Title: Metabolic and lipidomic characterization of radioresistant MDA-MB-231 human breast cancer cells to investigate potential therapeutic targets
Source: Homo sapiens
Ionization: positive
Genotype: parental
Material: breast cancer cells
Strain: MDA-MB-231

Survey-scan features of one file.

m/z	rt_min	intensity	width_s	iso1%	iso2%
777.5	0.88	2.0e4	1	76	-
639.3	0.88	2.0e4	5	-	-
676.2	0.88	1.8e4	4	-	-
795.5	0.88	1.7e4	7	-	-
809.3	0.89	2.1e4	6	-	-
824.6	0.89	2.1e4	15	-	-
623.3	0.89	1.8e4	3	-	-
1035.2	0.89	2.2e4	7	-	-
744.5	0.89	1.8e4	4	-	-
735.8	0.89	1.7e4	3	-	-
608.5	0.89	2.6e4	1	-	-
804.8	0.89	2.4e4	2	-	-
816.1	0.89	2.4e4	11	-	-
1019.6	0.89	2.2e4	2	-	-
790.9	0.89	2.0e4	2	-	-
944.2	0.89	1.9e4	5	-	-
684.1	0.89	1.9e4	4	-	-
687.3	0.89	1.8e4	5	69	-
833.0	0.89	2.9e4	6	-	-
522.5	0.89	2.3e4	7	-	-
1032.4	0.89	2.0e4	2	72	-
1072.1	0.89	1.8e4	4	-	-
823.9	0.89	1.7e4	5	-	-
703.5	0.90	3.1e4	6	-	-
815.2	0.90	2.3e4	4	-	-
795.6	0.90	2.0e4	6	-	-
480.8	0.90	1.9e4	1	-	-
735.5	0.90	1.8e4	7	-	-
1014.4	0.90	3.2e4	9	94	-
832.2	0.90	2.3e4	9	-	-
766.3	0.90	2.1e4	3	-	-
642.4	0.90	2.0e4	8	-	-
1040.8	0.90	1.9e4	2	-	-
785.0	0.90	2.7e4	4	-	-
612.3	0.90	2.5e4	10	-	-
784.1	0.90	2.3e4	1	-	-
616.7	0.90	2.0e4	2	-	-
733.5	0.90	3.2e4	8	-	-
706.4	0.90	2.5e4	2	-	-
579.7	0.90	2.4e4	7	-	-
